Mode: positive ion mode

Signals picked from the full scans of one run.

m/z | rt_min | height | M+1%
899.9 | 57.80 | 2.7e5 | 48
539.0 | 57.90 | 2.0e5 | -
548.5 | 58.00 | 2.9e5 | 56
572.7 | 58.00 | 2.7e5 | 47
537.1 | 58.05 | 2.0e5 | -
531.2 | 58.05 | 1.8e5 | -
535.8 | 58.10 | 2.2e5 | -
452.4 | 58.10 | 1.9e5 | -
463.8 | 58.19 | 2.5e5 | -
630.7 | 58.19 | 1.9e5 | -
588.8 | 58.19 | 1.9e5 | -
766.4 | 58.24 | 2.8e5 | -
530.6 | 58.24 | 2.7e5 | -
415.2 | 58.24 | 2.1e5 | -
561.9 | 58.29 | 2.0e5 | -
524.3 | 58.29 | 2.0e5 | -
573.4 | 58.29 | 1.9e5 | -
686.4 | 58.38 | 2.4e5 | -
562.9 | 58.38 | 2.1e5 | -
558.2 | 58.38 | 1.9e5 | -
436.1 | 58.38 | 1.9e5 | -
687.2 | 58.38 | 1.9e5 | -
369.9 | 58.38 | 1.9e5 | -
523.5 | 58.43 | 2.4e5 | -
530.1 | 58.48 | 3.5e5 | -
519.9 | 58.48 | 2.0e5 | -
643.2 | 58.48 | 1.9e5 | -
671.3 | 58.48 | 1.9e5 | -
407.0 | 58.48 | 1.9e5 | -
555.1 | 58.53 | 2.7e5 | -
629.3 | 58.53 | 2.1e5 | -
521.0 | 58.53 | 2.1e5 | -
621.2 | 58.53 | 2.0e5 | -
367.8 | 58.53 | 1.8e5 | -
629.0 | 58.58 | 2.2e5 | -
663.1 | 58.58 | 2.1e5 | -
505.8 | 58.58 | 2.1e5 | -
543.5 | 58.58 | 2.0e5 | -
374.8 | 58.58 | 1.9e5 | -
442.5 | 58.62 | 3.5e5 | -
631.5 | 58.67 | 2.8e5 | -
540.2 | 58.67 | 2.4e5 | -
676.5 | 58.67 | 2.1e5 | -
376.2 | 58.67 | 1.9e5 | -
611.4 | 58.72 | 2.5e5 | -
541.1 | 58.72 | 2.1e5 | -
620.2 | 58.72 | 2.0e5 | -
477.0 | 58.72 | 1.9e5 | -
564.0 | 58.77 | 2.1e5 | -
586.2 | 58.77 | 1.9e5 | -
627.4 | 58.77 | 1.8e5 | -
399.4 | 58.81 | 2.5e5 | -
375.8 | 58.81 | 2.4e5 | -
635.8 | 58.81 | 2.1e5 | -
446.1 | 58.81 | 2.0e5 | -
634.4 | 58.81 | 1.9e5 | -
531.0 | 58.86 | 3.8e5 | -
528.8 | 58.86 | 3.4e5 | -
391.9 | 58.86 | 2.9e5 | -
525.2 | 58.86 | 2.6e5 | -
595.4 | 58.86 | 2.1e5 | -
630.6 | 58.86 | 1.9e5 | -
390.9 | 58.86 | 1.9e5 | -
604.7 | 58.86 | 1.9e5 | -
459.2 | 58.86 | 1.9e5 | -
435.1 | 58.90 | 2.2e5 | -
473.4 | 58.90 | 1.9e5 | -
451.0 | 58.90 | 1.9e5 | -
855.2 | 58.90 | 1.9e5 | -
524.6 | 58.95 | 4.0e5 | -
542.1 | 58.95 | 2.4e5 | -
588.0 | 58.95 | 2.3e5 | -
514.8 | 58.95 | 2.0e5 | -
785.1 | 58.95 | 2.0e5 | -
635.4 | 58.95 | 1.9e5 | -
507.3 | 59.00 | 2.9e5 | -
756.3 | 59.00 | 2.8e5 | -
567.9 | 59.00 | 2.8e5 | -
596.7 | 59.00 | 2.6e5 | -
538.1 | 59.00 | 2.1e5 | -
563.5 | 59.00 | 2.0e5 | 58
670.8 | 59.00 | 2.0e5 | -
439.2 | 59.00 | 1.9e5 | -
556.7 | 59.00 | 1.9e5 | -
562.4 | 59.05 | 3.1e5 | -
418.4 | 59.05 | 2.5e5 | -
523.1 | 59.05 | 2.4e5 | -
610.3 | 59.05 | 2.2e5 | -
513.4 | 59.05 | 2.0e5 | -
547.0 | 59.10 | 2.0e5 | -
548.9 | 59.15 | 4.0e5 | 49
592.3 | 59.15 | 2.3e5 | -
460.0 | 59.15 | 2.2e5 | -
685.5 | 59.15 | 2.2e5 | -
511.6 | 59.15 | 2.1e5 | -
521.4 | 59.15 | 1.9e5 | -
371.8 | 59.20 | 2.5e5 | -
537.2 | 59.20 | 2.4e5 | -
572.3 | 59.20 | 2.3e5 | -
682.7 | 59.20 | 2.2e5 | -
624.2 | 59.20 | 1.9e5 | -
591.4 | 59.20 | 1.8e5 | -
552.5 | 59.20 | 1.8e5 | -
566.2 | 59.25 | 2.1e5 | -
575.7 | 59.25 | 2.0e5 | -
516.5 | 59.25 | 2.0e5 | -
506.3 | 59.29 | 3.9e5 | -
554.0 | 59.29 | 3.2e5 | -
379.2 | 59.29 | 2.3e5 | -
588.1 | 59.29 | 2.1e5 | -
576.8 | 59.29 | 2.1e5 | -
642.0 | 59.29 | 1.8e5 | -
404.1 | 59.29 | 1.8e5 | -
459.6 | 59.33 | 2.6e5 | -
585.8 | 59.33 | 1.9e5 | -
515.7 | 59.38 | 2.4e5 | -
560.3 | 59.38 | 2.3e5 | -
612.3 | 59.38 | 2.1e5 | -
564.0 | 59.38 | 2.0e5 | -
595.8 | 59.38 | 1.9e5 | -
529.1 | 59.43 | 3.4e5 | -
562.9 | 59.43 | 2.5e5 | -
519.8 | 59.43 | 2.0e5 | -
766.4 | 59.47 | 2.7e5 | -
559.3 | 59.47 | 2.4e5 | -
556.3 | 59.47 | 1.9e5 | -
684.6 | 59.47 | 1.8e5 | -
691.6 | 59.56 | 1.9e5 | -
574.6 | 59.61 | 2.5e5 | -
648.6 | 59.66 | 2.0e5 | -
675.3 | 59.66 | 2.0e5 | -
614.8 | 59.66 | 1.9e5 | -
429.3 | 59.71 | 2.3e5 | -
830.5 | 59.76 | 2.5e5 | -
375.2 | 59.76 | 2.3e5 | -
681.9 | 59.76 | 2.3e5 | -
561.2 | 59.76 | 2.1e5 | -
529.5 | 59.76 | 2.0e5 | -
678.1 | 59.76 | 1.9e5 | -
515.2 | 59.76 | 1.9e5 | -
540.6 | 59.76 | 1.8e5 | -
462.2 | 59.81 | 2.7e5 | -
375.9 | 59.81 | 2.6e5 | -
679.7 | 59.81 | 2.6e5 | 57
551.9 | 59.81 | 2.1e5 | -
581.7 | 59.81 | 2.0e5 | -
658.5 | 59.81 | 1.9e5 | -
581.1 | 59.81 | 1.8e5 | -
542.4 | 59.86 | 2.6e5 | -
428.6 | 59.86 | 2.2e5 | -
591.3 | 59.86 | 2.1e5 | -
590.0 | 59.86 | 2.0e5 | -
567.2 | 59.91 | 2.2e5 | -
629.0 | 59.91 | 2.1e5 | -
681.4 | 59.91 | 2.1e5 | -
689.2 | 59.91 | 1.9e5 | -
376.1 | 59.91 | 1.8e5 | -
577.9 | 59.91 | 1.8e5 | -
696.2 | 60.05 | 3.0e5 | -
531.6 | 60.05 | 2.0e5 | -
630.3 | 60.05 | 1.9e5 | -
724.7 | 60.10 | 3.7e5 | 58
513.7 | 60.10 | 2.7e5 | -
685.5 | 60.10 | 1.9e5 | 52
508.9 | 60.15 | 3.3e5 | -
545.4 | 60.15 | 2.3e5 | -
442.6 | 60.15 | 2.3e5 | -
570.7 | 60.15 | 1.9e5 | -
565.5 | 60.15 | 1.9e5 | -
751.8 | 60.20 | 2.0e5 | 70
743.7 | 60.25 | 2.3e5 | -
549.6 | 60.25 | 2.2e5 | -
548.1 | 60.25 | 2.2e5 | -
533.7 | 60.25 | 1.9e5 | -
498.7 | 60.25 | 1.8e5 | -
615.6 | 60.30 | 2.1e5 | -
566.3 | 60.35 | 2.1e5 | -
536.1 | 60.40 | 2.5e5 | -
566.8 | 60.40 | 2.4e5 | -
543.9 | 60.40 | 2.4e5 | -
489.8 | 60.40 | 2.0e5 | -
631.5 | 60.45 | 2.3e5 | 57
520.3 | 60.45 | 2.1e5 | -
637.6 | 60.50 | 2.4e5 | 63
562.0 | 60.50 | 2.2e5 | -
440.1 | 60.50 | 1.9e5 | -
490.9 | 60.50 | 1.9e5 | -
610.9 | 60.55 | 2.0e5 | -
456.4 | 60.55 | 1.9e5 | -
671.3 | 60.60 | 2.2e5 | -
549.1 | 60.70 | 3.5e5 | -
375.4 | 60.70 | 2.5e5 | -
539.3 | 60.70 | 2.2e5 | -
461.2 | 60.70 | 2.2e5 | -
475.1 | 60.70 | 1.9e5 | -
447.2 | 60.75 | 3.2e5 | -
564.3 | 60.75 | 2.2e5 | -
617.3 | 60.75 | 2.0e5 | -
649.6 | 60.75 | 1.9e5 | -
682.2 | 60.75 | 1.9e5 | -
